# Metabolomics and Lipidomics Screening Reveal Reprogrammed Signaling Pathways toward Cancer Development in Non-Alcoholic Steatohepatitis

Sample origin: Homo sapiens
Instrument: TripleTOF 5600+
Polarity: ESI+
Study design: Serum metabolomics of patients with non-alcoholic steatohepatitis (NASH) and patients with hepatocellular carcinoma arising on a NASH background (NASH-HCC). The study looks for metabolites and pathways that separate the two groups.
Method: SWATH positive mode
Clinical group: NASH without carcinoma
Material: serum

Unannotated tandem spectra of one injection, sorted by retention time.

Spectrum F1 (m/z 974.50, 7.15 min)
972.387 366
968.907 183
968.487 227
966.414 181
966.299 181
965.408 317
964.544 181
962.200 317
961.866 777
960.018 342
959.481 226
958.415 999
957.906 750
957.497 409
957.418 659
957.181 226
954.208 270
940.408 338

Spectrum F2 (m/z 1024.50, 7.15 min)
1022.100 288
1018.332 630
1018.128 272
1017.947 357
1014.933 305
1014.706 271
1014.545 372
1014.120 321
1010.533 492
1010.312 999
1010.118 881
1009.919 866
1009.726 593
1009.503 302
1006.330 353
1002.336 336
1001.717 506
1001.520 337

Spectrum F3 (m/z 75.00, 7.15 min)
72.082 28
70.065 44
69.045 144
67.989 16
67.054 23
61.038 154
60.082 82
60.046 105
59.051 999
58.872 80
58.065 15
56.052 62
56.024 14
55.053 32
53.997 42
53.039 28
53.003 126
51.023 27

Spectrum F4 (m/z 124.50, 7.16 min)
121.085 70
121.029 137
119.089 87
118.085 999
118.057 56
117.060 97
114.088 105
109.012 76
84.044 108
73.064 109
70.064 193
69.071 82
65.038 131
59.071 211
59.049 266
58.064 613
56.048 71
55.054 61

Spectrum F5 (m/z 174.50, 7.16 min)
162.114 843
158.098 264
157.093 222
149.025 721
146.058 346
143.075 211
138.066 999
135.044 250
128.069 299
121.029 169
120.082 178
118.063 262
117.063 171
115.053 186
110.072 218
105.068 195
84.961 184
70.065 211

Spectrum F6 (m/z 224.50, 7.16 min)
205.161 133
189.073 176
188.072 999
170.060 160
165.056 68
149.023 132
147.064 69
146.061 630
144.081 202
143.072 84
142.064 100
130.065 118
119.069 79
118.065 318
117.066 101
115.054 95
85.028 130
60.080 83

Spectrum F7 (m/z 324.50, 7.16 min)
319.128 255
317.134 323
307.158 229
305.216 209
305.158 259
283.174 278
247.144 781
199.166 225
197.930 272
188.068 999
177.109 357
146.058 352
133.085 619
114.894 263
112.894 279
111.114 217
98.984 279
89.059 603

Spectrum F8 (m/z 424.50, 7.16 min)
415.102 817
412.219 283
411.223 825
402.254 281
402.180 304
401.239 599
389.178 299
386.153 362
341.017 528
296.107 317
295.103 928
281.048 468
221.086 999
207.030 476
191.009 238
185.119 328
149.022 302
147.066 323

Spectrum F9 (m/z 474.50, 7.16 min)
464.237 704
453.750 500
453.245 999
446.123 358
445.251 547
445.117 946
429.091 486
370.124 308
369.125 374
342.032 259
341.020 877
295.106 215
281.052 222
261.162 478
233.166 545
221.085 322
147.067 222
120.081 514

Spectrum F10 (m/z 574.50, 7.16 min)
569.248 402
563.312 361
559.285 319
558.257 319
557.272 921
556.277 439
551.232 599
509.286 383
508.288 688
370.126 687
338.178 999
320.181 302
250.921 297
239.110 365
225.103 588
221.089 886
114.890 437
112.894 325

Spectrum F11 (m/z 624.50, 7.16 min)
620.317 124
619.313 226
617.253 118
615.838 75
614.824 86
614.178 192
613.184 198
612.185 517
611.259 160
611.182 610
610.179 999
390.156 68
357.067 155
356.065 245
355.065 634
281.054 105
266.997 88
221.084 216

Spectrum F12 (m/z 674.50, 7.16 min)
672.294 801
669.368 278
668.362 358
659.272 205
658.268 503
657.259 620
655.261 250
652.314 353
651.318 999
650.315 776
461.228 133
431.095 213
429.084 351
355.071 253
341.019 190
281.050 158
250.910 135
112.894 219

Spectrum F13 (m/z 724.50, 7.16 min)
721.661 643
721.413 320
719.781 847
718.429 320
716.358 641
716.273 479
714.868 319
714.361 321
712.358 799
712.247 482
711.372 559
710.364 361
710.250 557
707.337 559
706.329 999
705.272 396
701.377 395
112.894 352

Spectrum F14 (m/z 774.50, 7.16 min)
772.356 196
771.309 157
770.709 237
765.352 512
762.240 273
761.206 157
760.235 999
759.425 470
759.237 294
758.638 294
758.395 902
758.220 979
757.390 647
756.365 430
750.747 293
503.115 190
281.057 275
112.896 296

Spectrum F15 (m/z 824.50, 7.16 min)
822.834 999
818.411 735
814.934 431
814.885 517
814.430 431
814.374 349
807.717 429
805.379 428
804.926 599
803.874 559
803.338 647
802.871 732
800.501 427
731.838 490
686.426 475
594.540 408
355.063 345
112.896 663

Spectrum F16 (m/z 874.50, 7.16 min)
872.395 999
871.463 734
870.965 485
870.464 919
866.380 404
865.699 539
865.380 755
864.693 541
864.371 996
862.423 430
861.300 481
860.421 535
858.434 534
855.763 670
852.703 481
852.365 483
852.275 484
828.394 659

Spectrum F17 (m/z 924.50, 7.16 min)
922.381 34
919.410 53
915.398 30
914.851 53
914.445 53
912.366 57
912.221 30
910.248 46
908.487 61
907.550 46
907.484 167
906.491 524
906.393 185
905.483 999
900.413 68
680.596 33
250.922 44
112.895 46

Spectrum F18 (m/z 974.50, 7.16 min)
974.490 263
969.902 262
969.470 396
968.886 422
965.423 367
961.866 316
958.914 523
958.430 499
958.361 314
957.914 999
957.434 786
957.382 313
956.513 313
954.614 469
951.487 315
944.396 363
114.896 301
112.893 280

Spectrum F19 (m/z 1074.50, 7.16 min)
1071.157 759
1068.473 379
1065.848 758
1062.320 759
1061.330 473
1058.110 999
1057.483 755
1056.734 660
1056.261 570
1055.816 377
1055.449 471
1054.730 570
1053.917 377
1053.415 570
1050.698 427
1024.274 371
1009.063 369
976.228 363

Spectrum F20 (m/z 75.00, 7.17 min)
73.061 41
72.084 12
70.064 32
69.044 146
65.039 59
61.042 80
61.028 61
60.081 68
60.049 95
59.050 999
58.028 15
56.048 44
55.053 18
53.038 25
53.002 153
52.028 28
51.024 49

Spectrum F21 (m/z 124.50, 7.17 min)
122.097 75
121.031 122
118.085 999
117.060 89
114.090 90
109.009 95
107.072 80
91.053 124
84.080 77
79.053 75
77.037 83
72.081 105
70.064 115
65.038 159
59.072 160
59.048 343
58.063 556
55.052 72

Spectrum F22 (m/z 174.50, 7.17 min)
163.036 252
162.112 502
154.060 189
149.023 685
146.062 172
143.073 275
138.066 999
135.042 480
133.064 185
128.068 468
120.080 172
118.065 412
117.064 236
115.054 207
110.073 205
105.070 218
84.081 177
70.065 261

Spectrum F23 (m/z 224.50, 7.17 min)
205.159 111
189.074 155
188.071 999
187.097 99
170.061 268
159.063 107
149.022 171
147.064 150
146.061 772
144.082 331
143.074 170
142.066 124
130.066 146
119.071 101
118.066 519
117.065 137
85.028 187
60.080 125

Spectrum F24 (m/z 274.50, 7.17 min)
270.279 21
268.108 34
266.133 23
263.145 28
258.109 28
251.189 22
235.209 25
205.087 108
175.108 33
161.100 22
151.034 24
150.027 78
149.024 999
133.086 22
121.031 38
120.082 24
104.106 27
57.070 23

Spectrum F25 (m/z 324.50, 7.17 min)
321.127 261
319.109 283
318.110 292
317.115 271
305.152 554
301.139 527
283.174 405
273.123 261
265.124 287
247.140 999
246.126 248
197.927 579
188.067 977
177.111 455
146.059 283
133.084 940
112.891 256
89.058 408

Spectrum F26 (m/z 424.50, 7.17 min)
421.101 197
415.092 195
411.225 999
405.159 251
401.233 230
385.155 273
369.118 203
351.209 189
341.015 248
336.165 185
295.105 372
281.056 145
221.083 336
207.032 367
185.119 229
149.020 251
147.065 186
112.894 200

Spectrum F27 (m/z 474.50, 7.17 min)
462.150 192
453.750 190
453.245 441
446.117 194
445.248 234
445.117 524
431.094 185
430.093 202
429.087 371
369.121 258
342.013 382
341.013 999
261.156 238
233.163 356
221.083 317
207.030 368
147.064 272
120.078 490

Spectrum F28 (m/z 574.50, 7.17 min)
571.417 552
563.287 918
560.294 642
558.273 545
557.117 545
556.273 593
554.252 724
551.224 999
538.190 535
508.282 780
417.216 477
338.183 535
302.752 403
293.157 498
225.099 932
203.061 384
114.891 500
112.893 494

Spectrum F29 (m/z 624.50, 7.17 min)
620.323 124
619.305 234
615.450 79
615.339 79
614.189 197
613.175 138
612.183 637
611.186 535
610.187 999
461.233 112
415.036 94
400.990 76
357.067 151
356.065 148
355.075 608
281.051 161
267.001 130
221.081 134

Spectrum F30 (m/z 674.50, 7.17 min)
672.304 641
671.366 185
669.365 499
668.372 999
666.333 115
658.297 137
658.254 138
657.272 402
652.319 137
651.318 896
650.319 586
579.321 227
431.084 185
430.096 130
429.090 317
355.075 347
341.011 348
112.895 119
